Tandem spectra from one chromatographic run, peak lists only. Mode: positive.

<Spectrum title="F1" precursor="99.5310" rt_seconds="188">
<x>97.027 87.009 96.011 88.024 90.020 79.015</x>
<abundance>100 65 52 51 44 37</abundance>
</Spectrum>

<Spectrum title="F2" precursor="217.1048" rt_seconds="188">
<x>217.104 195.050 105.031 158.970 175.956 97.991 147.989 171.033 130.962 124.103 204.058 158.084 198.011 157.968 160.992 202.015 194.946 153.048 179.998 145.008 152.952 131.972 163.078 199.910 98.981 179.005 151.982 131.019</x>
<abundance>100 51 41 37 32 27 27 24 24 23 23 22 22 22 22 22 20 20 18 17 16 16 15 14 13 13 11 5</abundance>
</Spectrum>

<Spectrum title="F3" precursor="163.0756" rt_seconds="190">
<x>163.077 105.032 139.983 121.000 146.075 114.024 140.056 145.017 151.055 116.970 147.050 106.036 148.980 141.983 91.053 113.967 121.973 123.086 156.976 149.974 98.959 79.050 144.001 84.956 140.975 151.074 145.034</x>
<abundance>100 54 48 43 39 34 32 32 30 28 27 27 27 26 26 26 24 24 22 21 20 19 16 12 11 10 9</abundance>
</Spectrum>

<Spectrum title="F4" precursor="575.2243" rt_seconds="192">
<x>337.105 365.136 261.112 338.108 233.082 366.141 149.024 262.115 267.050 335.196 482.677 337.055 573.513 199.082 540.002 243.091 281.017 355.781 462.010 341.203 302.126 418.269 490.945 481.140 477.279 498.729 235.084 347.816</x>
<abundance>100 51 46 26 25 18 15 14 12 12 12 12 12 11 11 11 11 11 11 11 10 10 10 10 10 10 10 9</abundance>
</Spectrum>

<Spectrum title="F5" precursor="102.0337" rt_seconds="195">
<x>88.023 79.018 97.028 100.033 90.021 90.999 92.042 84.959 91.026 97.121 87.923</x>
<abundance>100 53 52 13 12 12 11 11 10 10 5</abundance>
</Spectrum>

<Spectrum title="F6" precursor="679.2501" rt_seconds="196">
<x>365.133 337.101 366.137 338.104 656.795 555.552 197.092 201.007 86.102 397.962 399.129 583.079 501.173 151.067 552.814 652.060 456.959 264.916 651.558 332.301 192.111 610.554 364.804 572.237 261.809 544.757 365.758 367.140</x>
<abundance>100 51 28 16 9 9 8 8 8 8 7 7 7 7 7 7 7 6 6 6 6 6 6 6 6 6 6 6</abundance>
</Spectrum>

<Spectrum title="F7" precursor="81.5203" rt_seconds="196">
<x>79.017 79.517</x>
<abundance>100 71</abundance>
</Spectrum>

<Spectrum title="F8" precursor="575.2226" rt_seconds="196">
<x>337.106 365.138 261.110 232.937 262.110 461.744 338.108 366.141 418.691 409.869 270.122 295.062 477.140 104.114 334.163 263.126 330.162 442.105 417.037 219.131 288.052 367.137 394.985 211.064 410.135 424.930 517.085 278.227</x>
<abundance>100 73 69 26 26 25 24 24 23 23 20 18 18 17 17 16 16 16 15 15 15 15 15 14 14 14 14 14</abundance>
</Spectrum>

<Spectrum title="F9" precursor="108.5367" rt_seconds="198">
<x>86.022 87.010 97.026 97.991 86.006 99.963</x>
<abundance>100 95 76 76 51 51</abundance>
</Spectrum>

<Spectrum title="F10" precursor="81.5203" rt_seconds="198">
<x>79.014 75.052</x>
<abundance>100 12</abundance>
</Spectrum>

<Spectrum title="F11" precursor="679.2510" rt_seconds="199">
<x>365.136 337.105 366.136 338.109 673.997 567.595 639.044 530.540 604.468 410.784 336.891 167.001 407.980 367.147 304.075 528.034 641.912 339.113 466.663 517.954 359.180 593.036 568.610 428.117 651.011 261.105 313.138 390.891</x>
<abundance>100 81 23 14 11 10 10 10 10 10 10 9 9 8 8 8 8 8 8 8 8 8 7 7 7 7 7 7</abundance>
</Spectrum>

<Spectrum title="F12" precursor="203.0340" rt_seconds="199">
<x>162.006 188.122 84.962 180.025 143.997 165.987 130.085 162.999 170.111 180.976 144.014 97.991 185.137 160.972 192.091 162.114 87.049 179.127 127.055 141.049 178.120 187.090 178.991 200.963 132.056</x>
<abundance>100 51 46 38 36 36 33 33 31 31 30 27 26 25 25 24 22 21 20 20 20 18 10 9 8</abundance>
</Spectrum>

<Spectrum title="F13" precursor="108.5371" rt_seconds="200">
<x>97.029 88.026 102.862 87.003 89.941 97.991 98.948</x>
<abundance>100 74 51 50 46 37 15</abundance>
</Spectrum>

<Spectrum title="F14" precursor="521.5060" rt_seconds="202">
<x>337.110 498.512 338.103 369.043 507.502 336.971 321.931 439.342 238.947 465.143 508.993 386.474 401.919 479.528 315.009 186.139 292.065 451.485 498.680 358.084 476.181 510.003 197.008 400.871 460.132 333.066 172.101 375.072</x>
<abundance>100 96 94 77 72 68 66 65 59 59 59 58 58 58 57 56 56 56 55 54 54 54 53 52 52 51 50 50</abundance>
</Spectrum>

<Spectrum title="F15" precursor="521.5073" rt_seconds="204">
<x>507.494 498.492 456.845 215.165 273.078 186.118 229.072 209.064 404.334 434.090 392.087 367.788 435.973 261.140 421.050 481.179 421.495 163.080 245.052 261.109 359.085 249.033 358.100 460.068 150.093 342.174 352.075 394.227</x>
<abundance>100 97 68 63 58 56 56 52 52 52 52 51 51 50 50 49 48 47 47 47 47 45 45 45 44 43 43 43</abundance>
</Spectrum>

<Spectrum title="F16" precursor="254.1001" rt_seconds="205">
<x>172.098 231.034 163.100 229.072 87.047 213.091 197.047 213.143 105.029 158.024 180.004 212.980 214.142 123.109 163.077 219.108 204.049 239.151 251.272 136.942 186.126 195.100 153.972 173.041 205.033 177.105 190.994 193.013</x>
<abundance>100 50 44 44 42 41 40 40 38 38 38 38 37 36 36 35 34 34 34 33 33 32 32 32 32 31 30 30</abundance>
</Spectrum>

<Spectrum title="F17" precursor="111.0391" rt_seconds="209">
<x>100.034 97.027 96.011 89.023 87.005 100.013 99.013 79.017 106.036 78.002 88.025 111.036 87.110 99.076 109.092</x>
<abundance>100 97 66 55 54 52 48 47 47 46 46 32 23 20 18</abundance>
</Spectrum>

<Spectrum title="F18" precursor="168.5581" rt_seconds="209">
<x>151.091 128.052 139.049 147.972 105.034 146.034 139.981 157.053 167.034 151.980 95.084 158.082 125.055 144.955 108.940 151.038 158.993 163.006 162.958 102.019 144.998 165.031 143.987 147.999 99.045 157.021 88.897 129.110</x>
<abundance>100 97 88 85 80 79 74 74 67 64 61 58 56 56 52 52 52 52 51 50 46 46 44 25 24 14 6 6</abundance>
</Spectrum>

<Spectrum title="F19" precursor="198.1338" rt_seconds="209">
<x>179.004 153.060 174.995 156.964 158.064 111.080 95.059 174.966 179.032 186.110 193.126 113.060 161.096 174.026 175.037 167.042 105.032 125.971 186.862 152.075</x>
<abundance>100 68 66 59 56 55 54 53 49 49 48 42 41 41 41 40 38 21 14 7</abundance>
</Spectrum>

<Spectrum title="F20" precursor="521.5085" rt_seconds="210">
<x>365.135 337.106 381.957 181.072 433.962 352.985 229.075 105.033 185.950 281.170 349.141 367.041 471.524 86.100 427.961 471.075 397.673 207.045 409.150 341.240 212.093 472.461 149.060 323.081 459.999 339.989 401.488 315.037</x>
<abundance>100 71 55 52 52 51 50 49 49 49 49 49 47 44 43 41 40 40 40 39 37 37 37 37 37 36 36 35</abundance>
</Spectrum>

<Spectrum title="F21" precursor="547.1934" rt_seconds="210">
<x>337.103 338.100 233.081 299.165 439.096 303.025 307.138 365.097 485.572 447.304 268.937 234.085 410.115 416.072 381.091 459.151 82.006 297.969 500.475 499.253 386.102 490.945 247.927 261.114 324.795 338.381 388.983 521.348</x>
<abundance>100 25 20 13 13 13 13 13 13 13 13 12 12 12 12 12 12 12 12 11 11 11 10 10 10 10 10 10</abundance>
</Spectrum>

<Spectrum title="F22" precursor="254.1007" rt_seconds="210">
<x>254.097 163.076 135.969 173.098 164.046 233.098 175.026 151.980 239.144 105.034 197.056 203.020 89.058 164.148 235.975 195.103 219.211 172.101 209.199 162.978 201.950 149.130 167.996 230.908 133.089 157.043 194.935 116.001</x>
<abundance>100 66 57 51 41 41 39 37 36 34 34 34 33 31 31 30 30 30 30 28 28 27 27 25 23 23 20 19</abundance>
</Spectrum>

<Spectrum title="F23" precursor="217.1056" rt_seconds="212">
<x>105.031 217.104 215.019 195.053 106.034 214.035 99.082 196.030 116.074 129.979 164.975 179.003 183.106 197.997 198.148 207.131 87.047 159.091 135.122 172.976 186.045 198.023 141.053 191.021 141.089 172.098 176.966 199.084</x>
<abundance>100 51 34 26 25 25 23 23 20 20 20 20 20 19 18 18 18 18 17 17 17 17 16 16 15 15 15 15</abundance>
</Spectrum>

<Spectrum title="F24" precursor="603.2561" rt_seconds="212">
<x>366.134 261.111 365.135 551.260 105.072 337.102 345.048 480.918 535.802 587.968 536.308 295.169 140.071 481.044 344.997 476.928 507.496 345.976 250.916 503.076 249.040 347.998 513.092 577.085 427.003 171.030 338.177 262.112</x>
<abundance>100 98 89 73 64 64 55 53 52 52 51 48 46 42 42 40 40 39 38 38 37 36 36 36 35 34 33 32</abundance>
</Spectrum>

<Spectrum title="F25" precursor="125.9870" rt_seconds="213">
<x>84.962 125.986 106.988 79.015 115.041 107.089 102.967</x>
<abundance>100 52 51 49 49 41 34</abundance>
</Spectrum>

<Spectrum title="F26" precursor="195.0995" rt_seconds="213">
<x>195.097 150.062 173.072 166.988 113.939 153.950 136.068 176.936 109.964 124.953 160.990 87.044 142.977</x>
<abundance>100 67 58 50 48 46 44 42 41 35 34 29 26</abundance>
</Spectrum>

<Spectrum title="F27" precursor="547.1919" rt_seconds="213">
<x>337.106 233.078 338.110 285.030 384.319 430.061 160.990 530.829 176.043 412.963 413.299 469.536 483.113 416.466 393.924 400.959 232.128 247.940 381.095 104.925 345.163 497.234 509.083 455.168 530.317 543.997 185.947 521.031</x>
<abundance>100 24 15 15 14 14 11 11 11 11 11 11 11 10 10 10 9 9 9 9 9 9 9 9 9 9 9 9</abundance>
</Spectrum>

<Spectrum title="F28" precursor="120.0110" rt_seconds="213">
<x>97.029 120.011 88.026 84.960 89.043 102.968 106.036 117.044 111.019 102.053 102.951 79.015</x>
<abundance>100 65 56 54 47 46 44 41 39 37 35 17</abundance>
</Spectrum>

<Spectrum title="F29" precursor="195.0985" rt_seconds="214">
<x>113.066 105.043 139.025 109.025 103.984 133.077 175.082 153.955 153.085 108.975 177.095 177.018 113.937 190.074 138.068 134.088 180.970 135.962 177.124</x>
<abundance>100 92 79 76 71 70 67 64 63 59 59 58 51 51 46 45 39 32 30</abundance>
</Spectrum>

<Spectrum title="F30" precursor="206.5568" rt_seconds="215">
<x>125.986 195.051 143.994 105.033 176.040 166.100 177.974 196.071 135.092 106.036 87.045 149.011 171.103 155.074 167.011 188.024 160.025 178.999 182.993 151.062 183.063 160.954 100.945 123.078 164.921 138.960 197.075 87.014</x>
<abundance>100 54 46 40 33 31 31 30 29 28 27 26 24 23 23 21 21 21 21 19 19 18 16 15 14 14 10 7</abundance>
</Spectrum>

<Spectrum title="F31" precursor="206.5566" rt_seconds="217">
<x>105.032 195.047 178.998 204.051 110.998 137.091 143.997 97.991 197.014 183.003 160.992 184.991 167.011 125.984 128.949 106.034 171.103 169.018 195.004 122.069 199.011 165.000 165.112 173.211 143.008 86.037</x>
<abundance>100 92 65 55 52 48 48 47 47 43 40 40 39 38 38 33 30 29 27 26 26 23 22 16 11 4</abundance>
</Spectrum>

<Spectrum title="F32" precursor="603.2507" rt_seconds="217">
<x>365.130 366.144 389.018 207.059 161.937 261.107 516.552 254.919 518.062 595.968 391.056 296.211 249.043 267.274 563.496 293.136 390.977 318.966 323.177 499.999 240.101 378.065 567.434 166.033 570.550 586.570 138.136 543.941</x>
<abundance>100 46 36 32 31 31 30 29 29 29 26 25 25 24 24 24 24 23 22 22 22 22 22 21 21 21 21 20</abundance>
</Spectrum>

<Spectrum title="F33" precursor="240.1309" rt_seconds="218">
<x>105.033 163.074 133.089 164.080 177.012 195.051 154.982 210.114 229.078 123.064 170.968 221.040 99.080 119.090 182.149 141.954 99.047 143.995 207.085 209.055 124.991 216.968 106.040 93.067 176.841 223.170 201.177 126.950</x>
<abundance>100 94 70 59 46 44 41 40 39 38 37 36 36 35 34 33 32 32 31 31 30 30 29 27 26 24 23 22</abundance>
</Spectrum>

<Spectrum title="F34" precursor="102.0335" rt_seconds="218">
<x>88.023 79.017 100.033 97.027 91.028 87.919 84.970 84.960 80.018 84.962 92.025 88.096 76.945</x>
<abundance>100 68 36 33 13 12 11 9 9 8 6 5 5</abundance>
</Spectrum>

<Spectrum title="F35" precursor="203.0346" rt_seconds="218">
<x>174.096 162.006 143.996 142.037 179.092 158.049 95.082 180.021 183.030 186.072 178.997 188.002 185.051 186.142 122.069 181.016 188.029 176.975 142.939 188.218 102.061 141.049</x>
<abundance>100 98 86 67 60 57 56 54 52 50 49 48 47 46 43 43 42 38 37 27 23 19</abundance>
</Spectrum>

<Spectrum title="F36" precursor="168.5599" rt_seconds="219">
<x>144.960 105.032 149.965 98.957 166.056 148.045 167.049 114.016 151.046 145.960 105.978 146.953 152.967 97.995 123.079 150.025 115.007 151.985 143.053</x>
<abundance>100 79 65 61 58 54 54 53 53 51 50 50 50 48 46 44 34 17 14</abundance>
</Spectrum>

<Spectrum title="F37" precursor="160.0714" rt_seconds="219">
<x>138.040 141.086 149.041 137.058 119.979 101.946 97.967 97.991 105.035 139.006 143.999 141.969</x>
<abundance>100 67 53 51 44 42 40 33 33 30 30 14</abundance>
</Spectrum>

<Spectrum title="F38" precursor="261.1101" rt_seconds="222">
<x>261.114 143.994 219.135 221.049 236.006 239.042 105.037 199.163 162.010 220.999 237.036 254.957 259.274 139.074 193.005 220.016 225.153 219.995 220.937 148.977 238.053 246.939 162.923 222.040 116.951 231.041 152.890 238.845</x>
<abundance>100 14 10 10 9 9 8 8 7 7 7 7 7 6 6 6 6 6 6 6 6 6 5 5 5 4 3 3</abundance>
</Spectrum>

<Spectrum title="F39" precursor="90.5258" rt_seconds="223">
<x>79.017 88.022 77.996 87.001</x>
<abundance>100 97 48 44</abundance>
</Spectrum>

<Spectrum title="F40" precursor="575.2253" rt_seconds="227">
<x>337.107 365.135 261.111 382.450 520.595 338.102 231.083 437.660 379.056 298.776 505.701 209.096 413.060 515.942 366.135 497.063 415.950 513.078 319.030 182.104 435.048 441.892 445.011 233.078 221.155 421.116 469.252 559.920</x>
<abundance>100 43 34 21 21 21 17 17 16 16 16 16 15 15 15 15 14 14 14 14 14 14 14 13 13 13 13 13</abundance>
</Spectrum>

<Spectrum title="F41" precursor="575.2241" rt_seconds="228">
<x>337.105 365.132 261.109 338.110 366.137 262.110 336.865 289.955 242.993 475.699 235.081 465.053 512.083 417.232 460.903 427.155 303.932 478.030 306.980 350.997 517.031 233.079 303.122 387.686 333.141 419.098 422.066 514.006</x>
<abundance>100 60 55 32 28 20 20 18 15 14 13 13 13 13 13 13 12 12 12 12 12 12 11 11 11 11 11 11</abundance>
</Spectrum>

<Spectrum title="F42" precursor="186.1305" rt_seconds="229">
<x>163.115 186.130 145.106 181.125 143.996 164.120 127.092 145.128 163.142 168.004 90.043 123.086 180.018 144.089 160.020 144.999 174.065 148.020 97.993 121.076 99.063 184.075 176.022 166.957 146.106 156.083 175.039 163.016</x>
<abundance>100 72 52 48 44 39 32 27 25 25 23 23 23 22 22 22 22 21 20 20 20 20 19 18 18 18 17 17</abundance>
</Spectrum>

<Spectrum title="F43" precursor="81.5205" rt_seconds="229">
<x>79.019</x>
<abundance>100</abundance>
</Spectrum>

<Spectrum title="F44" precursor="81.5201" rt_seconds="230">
<x>79.020</x>
<abundance>100</abundance>
</Spectrum>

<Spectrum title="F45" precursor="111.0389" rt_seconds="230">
<x>88.025 99.014 97.029 100.012 97.011 87.003</x>
<abundance>100 51 45 28 22 21</abundance>
</Spectrum>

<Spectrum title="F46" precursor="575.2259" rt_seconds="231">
<x>337.104 365.140 261.111 338.104 341.247 233.082 318.001 558.574 157.994 260.241 330.003 384.853 496.945 539.517 383.166 391.724 339.103 553.427 366.134 239.239 472.072 235.117 437.976 501.574 291.905 279.040 481.135 234.091</x>
<abundance>100 37 36 32 16 16 15 15 14 14 14 14 14 13 13 13 12 12 12 12 12 12 12 12 11 11 11 11</abundance>
</Spectrum>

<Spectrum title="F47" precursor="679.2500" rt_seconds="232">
<x>365.135 337.104 366.139 165.107 321.218 367.137 105.041 491.006 133.100 215.042 455.121 91.051 363.188 365.195 449.236 243.106 254.101 546.541 362.132 438.925 568.003 165.087 287.038 558.425 229.069 459.070 338.103 518.076</x>
<abundance>100 78 16 12 9 8 8 8 8 8 8 7 7 7 7 7 7 7 7 7 7 7 7 7 6 6 6 6</abundance>
</Spectrum>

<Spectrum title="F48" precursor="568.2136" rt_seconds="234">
<x>337.101 119.092 565.352 395.982 528.166 255.094 120.031 420.068 199.079 266.040 430.494 338.102 475.509 204.106 358.976 498.475 524.517 339.106 366.146 324.938 393.927 254.103 171.124 187.085 220.122 189.042 516.132 350.923</x>
<abundance>100 42 41 39 39 37 36 36 35 35 34 32 32 30 29 29 29 29 29 28 28 27 27 27 27 26 26 25</abundance>
</Spectrum>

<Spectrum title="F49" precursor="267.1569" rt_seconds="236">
<x>267.155 245.047 210.115 206.136 192.053 105.035 226.103 182.026 171.038 156.991 208.989 264.072 128.079 225.096 255.037 172.096 137.091 111.117 185.148 187.934 103.074 195.165 141.063 186.107 170.075 194.087 209.119 243.043</x>
<abundance>100 33 33 32 30 29 28 27 27 26 26 26 25 25 25 24 24 23 23 23 22 22 22 21 20 20 20 19</abundance>
</Spectrum>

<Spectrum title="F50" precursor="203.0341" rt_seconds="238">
<x>178.999 181.008 144.000 162.010 170.038 105.035 182.071 84.960 157.118 176.939 142.980 161.980 180.038 160.988 148.018 200.100 131.001 97.995 185.078 143.978 101.059 127.100 125.026 183.197 144.998</x>
<abundance>100 93 81 78 74 49 49 46 46 45 40 38 38 37 35 34 33 32 28 26 25 22 18 9 7</abundance>
</Spectrum>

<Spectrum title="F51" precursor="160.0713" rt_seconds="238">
<x>141.086 124.048 126.970 115.976 128.956 97.971 116.968 143.099 101.951 147.134 98.070</x>
<abundance>100 73 61 59 56 52 51 51 45 44 33</abundance>
</Spectrum>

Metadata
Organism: Homo sapiens
MS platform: maXis (Bruker Daltonics maXis series)
Preparation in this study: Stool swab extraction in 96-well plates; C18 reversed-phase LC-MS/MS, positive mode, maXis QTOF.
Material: human stool
Data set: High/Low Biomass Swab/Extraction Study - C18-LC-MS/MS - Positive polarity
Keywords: HighBiomass, LowBiomass
